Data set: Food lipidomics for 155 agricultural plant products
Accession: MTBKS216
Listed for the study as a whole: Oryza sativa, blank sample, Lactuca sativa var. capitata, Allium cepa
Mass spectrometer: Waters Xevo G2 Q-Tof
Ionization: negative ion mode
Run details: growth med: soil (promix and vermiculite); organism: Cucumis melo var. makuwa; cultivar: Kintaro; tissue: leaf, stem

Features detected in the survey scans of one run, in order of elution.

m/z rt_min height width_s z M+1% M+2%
197.811 13.46 5.2e2 3 - - -
136.052 13.46 2.3e2 4 - - -
219.845 13.46 4.2e2 2 - - -
134.867 13.46 6.8e2 2 - - -
195.814 13.46 5.9e2 1 - - -
144.879 13.47 2.2e2 1 - - -
141.865 13.48 4.0e2 2 - - -
160.842 13.49 3.8e2 4 - - -
136.865 13.49 2.0e2 3 - - -
106.041 13.49 1.9e2 3 - - -
142.884 13.50 3.1e2 2 - - -
197.808 13.50 4.1e2 3 - - -
256.958 13.51 2.4e2 1 - - -
189.857 13.51 2.0e2 2 - - -
243.902 13.51 4.2e2 2 - - -
162.836 13.51 2.8e2 2 - - -
137.008 13.51 2.4e2 4 - - -
187.860 13.52 2.9e2 4 - - -
134.988 13.53 2.1e2 1 - - -
182.919 13.53 2.3e2 2 - - -
206.972 13.54 2.6e2 3 - - -
210.951 13.54 4.0e2 3 - - -
199.810 13.54 3.1e2 2 - - -
148.055 13.54 2.4e2 2 - - -
134.867 13.54 4.6e2 2 - - -
221.843 13.54 3.4e2 6 - - -
107.027 13.54 2.0e2 2 - - -
197.812 13.55 3.7e2 3 - - -
276.739 13.55 4.7e2 2 - - -
255.822 13.56 4.3e2 3 - - -
178.981 13.56 2.1e2 2 - - -
232.766 13.57 2.6e2 2 - - -
320.717 13.57 3.7e2 2 - - -
322.715 13.58 2.2e2 3 - - -
132.868 13.59 5.9e2 6 - - -
180.924 13.59 4.2e2 4 - - -
182.922 13.59 3.3e2 6 - - -
134.864 13.59 5.3e2 2 - - -
339.921 13.59 2.9e2 1 - - -
257.820 13.59 2.1e2 2 - - -
261.890 13.60 4.7e2 2 - - -
199.805 13.60 4.2e2 2 - - -
303.942 13.60 2.7e2 2 - - -
219.847 13.60 6.0e2 6 - - -
197.808 13.61 5.0e2 5 - - -
320.721 13.61 2.3e2 1 - - -
255.822 13.61 3.7e2 4 - - -
322.718 13.61 3.6e2 3 - - -
142.880 13.62 2.6e2 2 - - -
148.055 13.63 2.4e2 1 - - -
136.864 13.63 2.1e2 5 - - -
162.840 13.63 3.0e2 4 - - -
130.040 13.64 4.0e2 1 - - -
174.956 13.64 2.2e2 1 - - -
243.896 13.64 2.1e2 3 - - -
144.882 13.64 2.5e2 3 - - -
297.872 13.64 2.0e2 2 - - -
182.915 13.65 2.8e2 3 - - -
137.012 13.65 3.0e2 1 - - -
121.038 13.65 2.4e2 2 - - -
214.878 13.65 2.2e2 3 - - -
144.885 13.66 3.2e2 3 - - -
278.740 13.66 3.2e2 1 - - -
182.924 13.66 3.0e2 4 - - -
221.843 13.67 4.4e2 4 - - -
141.868 13.67 4.4e2 2 - - -
168.989 13.67 2.2e2 2 - - -
148.050 13.68 3.8e2 3 - - -
320.716 13.68 2.5e2 5 - - -
341.053 13.68 2.2e2 3 - - -
127.869 13.68 1.9e2 2 - - -
299.864 13.68 2.2e2 2 - - -
168.885 13.69 2.5e2 2 - - -
210.952 13.70 2.6e2 2 - - -
134.037 13.70 2.5e2 2 - - -
221.845 13.71 3.9e2 2 - - -
206.974 13.71 2.7e2 2 - - -
322.717 13.72 3.2e2 1 - - -
243.900 13.72 3.0e2 1 - - -
124.052 13.72 2.5e2 2 - - -
257.823 13.72 2.5e2 6 - - -
106.040 13.72 2.5e2 4 - - -
210.948 13.72 2.9e2 2 - - -
125.872 13.72 2.4e2 2 - - -
197.809 13.73 5.4e2 10 - - -
143.867 13.73 2.7e2 2 - - -
107.023 13.73 2.3e2 3 - - -
134.865 13.73 5.9e2 4 - - -
109.039 13.73 5.6e2 4 - - -
187.862 13.74 3.7e2 3 - - -
180.922 13.74 3.3e2 2 - - -
146.965 13.74 4.0e2 2 - - -
324.718 13.74 2.1e2 4 - - -
127.870 13.75 7.4e2 2 - - -
109.044 13.75 4.5e2 1 - - -
195.810 13.75 3.4e2 4 - - -
263.893 13.75 2.9e2 1 - - -
100.932 13.75 2.4e2 2 - - -
182.919 13.75 2.2e2 2 - - -
219.847 13.75 6.9e2 6 - - -
178.980 13.75 3.4e2 5 - - -
168.887 13.75 2.1e2 2 - - -
143.866 13.75 2.3e2 2 - - -
221.837 13.76 2.9e2 3 - - -
303.941 13.76 1.9e2 3 - - -
210.951 13.76 4.8e2 4 - - -
144.878 13.78 5.2e2 2 - - -
214.880 13.78 3.5e2 3 - - -
189.861 13.78 2.7e2 3 - - -
257.816 13.78 2.0e2 4 - - -
221.847 13.79 4.4e2 2 - - -
199.806 13.79 3.3e2 3 - - -
134.038 13.79 3.0e2 2 - - -
243.897 13.80 2.6e2 3 - - -
295.047 13.80 2.1e2 4 - - -
182.921 13.80 3.0e2 2 - - -
320.719 13.81 3.4e2 2 - - -
206.973 13.81 2.4e2 1 - - -
168.888 13.81 2.2e2 3 - - -
121.038 13.81 2.1e2 1 - - -
107.027 13.82 2.3e2 3 - - -
132.867 13.82 4.3e2 6 - - -
187.860 13.83 6.7e2 2 - - -
197.806 13.83 5.9e2 2 - - -
160.836 13.83 3.5e2 2 - - -
125.876 13.83 3.3e2 2 - - -
219.849 13.83 5.6e2 3 - - -
261.893 13.84 4.4e2 1 - - -
180.842 13.84 5.8e2 3 - - -
122.033 13.84 2.2e2 1 - - -
137.007 13.85 4.0e2 3 - - -
180.839 13.86 6.7e2 3 - - -
187.863 13.86 4.1e2 5 - - -
178.980 13.86 3.2e2 2 - - -
142.886 13.86 2.0e2 2 - - -
168.884 13.87 2.0e2 1 - - -
109.037 13.87 5.6e2 2 - - -
206.973 13.87 3.2e2 2 - - -
116.025 13.87 2.0e2 2 - - -
180.923 13.88 3.4e2 4 - - -
141.869 13.88 3.1e2 3 - - -
210.949 13.88 3.8e2 2 - - -
197.810 13.89 6.9e2 6 - - -
107.023 13.89 2.0e2 2 - - -
320.717 13.90 2.8e2 4 - - -
137.011 13.90 3.3e2 2 - - -
341.054 13.90 2.0e2 2 - - -
670.459 13.91 2.0e2 2 - - -
134.869 13.91 5.4e2 2 - - -
261.888 13.91 3.2e2 2 - - -
255.825 13.91 2.6e2 2 - - -
121.041 13.91 2.4e2 2 - - -
168.883 13.93 3.0e2 2 - - -
214.878 13.93 2.0e2 2 - - -
197.809 13.93 6.5e2 11 - - -
210.949 13.93 3.8e2 2 - - -
252.998 13.93 2.5e2 2 - - -
143.869 13.93 2.1e2 2 - - -
158.975 13.94 2.0e2 3 - - -
136.052 13.94 2.0e2 3 - - -
162.838 13.94 3.2e2 3 - - -
106.042 13.94 2.8e2 2 - - -
182.919 13.95 2.5e2 3 - - -
256.957 13.95 2.2e2 1 - - -
160.843 13.95 2.9e2 2 - - -
141.872 13.96 2.1e2 2 - - -
221.842 13.96 4.6e2 7 - - -
199.808 13.96 4.4e2 4 - - -
322.718 13.96 3.2e2 5 - - -
255.823 13.96 2.9e2 2 - - -
243.901 13.96 2.8e2 8 - - -
182.923 13.96 2.4e2 1 - - -
278.740 13.96 2.1e2 3 - - -
169.834 13.97 3.3e2 1 - - -
180.925 13.97 2.9e2 4 - - -
178.974 13.97 2.8e2 1 - - -
206.974 13.97 2.8e2 4 - - -
187.862 13.97 3.4e2 2 - - -
189.861 13.98 3.1e2 3 - - -
324.705 13.98 2.9e2 1 - - -
243.905 13.98 3.9e2 2 - - -
263.889 13.98 2.8e2 1 - - -
261.894 13.98 2.5e2 2 - - -
180.929 13.98 2.1e2 3 - - -
109.042 13.99 7.8e2 2 - - -
195.808 13.99 5.0e2 2 - - -
134.031 13.99 4.5e2 2 - - -
123.055 13.99 2.0e2 4 - - -
132.868 13.99 4.5e2 4 - - -
257.820 13.99 2.9e2 2 - - -
257.817 13.99 2.4e2 3 - - -
142.880 14.00 2.5e2 3 - - -
324.718 14.00 2.0e2 3 - - -
178.977 14.00 4.2e2 1 - - -
276.739 14.00 2.8e2 6 - - -
146.967 14.01 4.3e2 1 - - -
125.875 14.01 3.5e2 1 - - -
182.925 14.01 2.4e2 2 - - -
256.958 14.02 4.0e2 1 - - -
136.049 14.02 3.2e2 2 - - -
339.916 14.02 2.1e2 2 - - -
322.716 14.03 3.7e2 4 - - -
669.453 14.03 3.1e2 2 - - -
136.864 14.03 2.2e2 2 - - -
137.008 14.03 2.5e2 5 - - -
320.718 14.04 4.7e2 1 - - -
162.838 14.04 2.6e2 1 - - -
214.879 14.04 2.4e2 2 - - -
168.891 14.04 2.4e2 2 - - -
182.922 14.04 2.2e2 2 - - -
216.877 14.05 4.8e2 2 - - -
206.972 14.05 3.9e2 2 - - -
243.903 14.06 5.5e2 2 - - -
341.047 14.06 2.1e2 2 - - -
221.843 14.07 6.6e2 4 - - -
195.813 14.07 6.4e2 4 - - -
199.803 14.07 4.5e2 2 - - -
243.898 14.07 2.9e2 3 - - -
100.933 14.07 2.5e2 5 - - -
288.755 14.07 3.2e2 2 - - -
160.843 14.07 2.5e2 3 - - -
162.839 14.07 2.5e2 2 - - -
210.949 14.08 4.7e2 3 - - -
130.042 14.08 2.9e2 2 - - -
144.881 14.08 3.3e2 1 - - -
134.034 14.08 2.3e2 2 - - -
132.867 14.10 3.1e2 9 - - -
137.010 14.10 2.8e2 2 - - -
210.953 14.10 2.7e2 2 - - -
142.881 14.10 2.0e2 2 - - -
134.867 14.10 6.3e2 2 - - -
180.927 14.10 2.4e2 3 - - -
160.837 14.11 3.6e2 3 - - -
199.804 14.12 3.4e2 2 - - -
320.719 14.12 4.4e2 2 - - -
255.820 14.12 3.3e2 2 - - -
123.054 14.12 2.9e2 2 - - -
210.949 14.12 2.6e2 2 - - -
121.031 14.12 2.5e2 2 - - -
195.811 14.13 5.2e2 2 - - -
243.896 14.13 3.1e2 2 - - -
324.719 14.13 2.2e2 1 - - -
160.838 14.14 3.7e2 1 - - -
134.861 14.14 2.1e2 4 - - -
180.842 14.14 4.9e2 5 - - -
100.934 14.14 3.0e2 1 - - -
206.972 14.14 2.4e2 3 - - -
162.840 14.15 3.2e2 2 - - -
195.814 14.15 4.2e2 1 - - -
261.891 14.15 2.4e2 3 - - -
299.002 14.15 2.3e2 2 - - -
164.840 14.16 2.1e2 2 - - -
223.839 14.16 1.9e2 2 - - -
691.446 14.17 3.4e2 2 - - -
141.868 14.17 2.0e2 2 - - -
256.958 14.17 2.1e2 3 - - -
255.824 14.18 5.0e2 2 - - -
100.934 14.18 3.4e2 2 - - -
137.010 14.18 3.2e2 3 - - -
243.904 14.19 3.6e2 1 - - -
322.714 14.19 2.9e2 3 - - -
221.841 14.19 4.5e2 3 - - -
178.978 14.19 2.6e2 2 - - -
180.841 14.20 6.9e2 5 - - -
107.024 14.20 4.9e2 3 - - -
257.820 14.20 3.3e2 7 - - -
197.809 14.21 7.4e2 5 - - -
100.935 14.21 2.2e2 2 - - -
199.808 14.22 4.3e2 3 - - -
121.041 14.22 2.6e2 2 - - -
187.866 14.22 2.3e2 2 - - -
214.879 14.22 2.0e2 2 - - -
206.973 14.22 1.9e2 3 - - -
243.897 14.22 3.4e2 2 - - -
210.952 14.23 4.1e2 2 - - -
168.886 14.24 2.2e2 2 - - -
141.873 14.24 2.2e2 2 - - -
109.040 14.24 7.2e2 5 - - -
219.847 14.24 6.9e2 2 - - -
195.812 14.24 5.2e2 5 - - -
320.719 14.24 4.5e2 2 - - -
134.867 14.25 4.0e2 6 - - -
106.039 14.25 2.0e2 2 - - -
255.823 14.25 2.9e2 2 - - -
341.052 14.26 2.5e2 2 - - -
178.980 14.27 2.9e2 4 - - -
137.009 14.27 2.6e2 3 - - -
187.856 14.27 2.4e2 3 - - -
125.874 14.27 2.1e2 3 - - -
219.843 14.27 7.1e2 2 - - -
320.718 14.27 4.3e2 5 - - -
162.839 14.28 3.2e2 5 - - -
125.033 14.28 3.1e2 2 - - -
168.891 14.28 2.8e2 2 - - -
322.718 14.30 3.7e2 2 - - -
261.892 14.30 2.7e2 2 - - -
132.866 14.30 5.1e2 6 - - -
199.807 14.30 4.0e2 3 - - -
341.055 14.30 2.6e2 1 - - -
100.935 14.31 3.1e2 3 - - -
134.865 14.31 3.0e2 1 - - -
168.883 14.31 2.5e2 1 - - -
206.969 14.31 2.4e2 3 - - -
160.843 14.31 4.7e2 4 - - -
255.826 14.32 4.0e2 1 - - -
148.055 14.33 2.0e2 2 - - -
276.740 14.33 2.0e2 3 - - -
106.041 14.34 2.1e2 6 - - -
206.976 14.34 2.8e2 2 - - -
339.912 14.35 2.0e2 3 - - -
206.968 14.36 2.0e2 2 - - -
137.010 14.36 2.8e2 2 - - -
322.720 14.36 2.1e2 3 - - -
144.880 14.38 3.1e2 4 - - -
142.881 14.38 2.9e2 2 - - -
160.847 14.38 2.6e2 2 - - -
124.052 14.38 1.9e2 1 - - -
148.053 14.38 2.0e2 2 - - -
243.898 14.39 5.6e2 2 - - -
134.868 14.40 3.7e2 2 - - -
255.821 14.40 2.9e2 3 - - -
303.941 14.41 3.3e2 2 - - -
320.719 14.41 2.9e2 4 - - -
299.871 14.42 2.2e2 4 - - -
222.842 14.42 2.1e2 2 - - -
137.009 14.42 2.6e2 2 - - -
199.807 14.43 3.2e2 5 - - -
160.844 14.43 2.9e2 5 - - -
178.978 14.43 2.1e2 2 - - -
187.860 14.43 7.3e2 2 - - -
136.053 14.43 2.5e2 1 - - -
100.938 14.43 2.0e2 2 - - -
125.872 14.44 3.6e2 1 - - -
221.844 14.44 6.5e2 12 - - -
197.810 14.44 4.9e2 5 - - -
162.838 14.45 3.2e2 3 - - -
206.975 14.46 3.1e2 4 - - -
141.870 14.46 2.0e2 4 - - -
341.909 14.47 2.0e2 2 - - -
189.859 14.49 4.0e2 2 - - -
